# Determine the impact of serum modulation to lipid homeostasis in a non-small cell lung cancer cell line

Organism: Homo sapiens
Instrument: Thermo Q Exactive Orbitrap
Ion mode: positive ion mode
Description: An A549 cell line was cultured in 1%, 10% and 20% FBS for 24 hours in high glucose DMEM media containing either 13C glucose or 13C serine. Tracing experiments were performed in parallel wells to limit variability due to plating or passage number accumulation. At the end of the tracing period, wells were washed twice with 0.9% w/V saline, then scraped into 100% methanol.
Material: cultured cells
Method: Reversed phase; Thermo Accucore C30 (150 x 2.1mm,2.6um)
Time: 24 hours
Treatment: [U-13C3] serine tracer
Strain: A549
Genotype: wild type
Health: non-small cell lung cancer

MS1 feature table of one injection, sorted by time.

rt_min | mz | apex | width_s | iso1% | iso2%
2.33 | 433.263 | 1.1e5 | 25 | - | -
2.33 | 494.295 | 1.1e5 | 33 | - | -
2.33 | 465.188 | 9.0e4 | 18 | - | -
2.33 | 466.264 | 8.7e4 | 5 | - | -
2.34 | 327.120 | 3.9e5 | 27 | - | -
2.34 | 401.157 | 3.6e5 | 29 | - | -
2.34 | 499.251 | 2.5e5 | 22 | - | -
2.34 | 351.120 | 1.9e5 | 25 | - | -
2.34 | 422.238 | 1.6e5 | 30 | - | -
2.34 | 265.141 | 1.4e5 | 16 | - | -
2.34 | 377.236 | 1.3e5 | 28 | - | -
2.34 | 529.241 | 1.1e5 | 28 | - | -
2.34 | 269.078 | 1.0e5 | 22 | - | -
2.34 | 429.246 | 1.0e5 | 6 | - | -
2.35 | 367.209 | 3.2e5 | 25 | - | -
2.35 | 452.249 | 2.1e5 | 36 | - | -
2.35 | 467.261 | 1.8e5 | 24 | - | -
2.35 | 414.248 | 1.7e5 | 29 | - | -
2.35 | 393.224 | 1.6e5 | 27 | - | -
2.35 | 369.226 | 1.4e5 | 42 | - | -
2.35 | 269.174 | 1.4e5 | 38 | - | -
2.35 | 472.290 | 1.4e5 | 42 | - | -
2.35 | 351.215 | 1.2e5 | 31 | - | -
2.35 | 451.173 | 1.2e5 | 23 | - | -
2.35 | 464.249 | 1.2e5 | 28 | - | -
2.35 | 459.199 | 1.1e5 | 28 | - | -
2.35 | 398.165 | 1.1e5 | 16 | - | -
2.35 | 661.245 | 1.1e5 | 37 | - | -
2.36 | 413.157 | 3.8e5 | 26 | - | -
2.36 | 311.125 | 2.4e5 | 25 | - | -
2.36 | 373.162 | 2.4e5 | 27 | - | -
2.36 | 319.194 | 2.4e5 | 28 | - | -
2.36 | 285.169 | 2.1e5 | 31 | - | -
2.36 | 539.282 | 1.5e5 | 26 | - | -
2.36 | 407.240 | 1.3e5 | 21 | - | -
2.36 | 417.188 | 1.2e5 | 27 | - | -
2.36 | 301.104 | 1.1e5 | 24 | - | -
2.37 | 434.238 | 2.8e5 | 35 | - | -
2.37 | 255.159 | 2.1e5 | 31 | - | -
2.37 | 253.143 | 1.6e5 | 32 | - | -
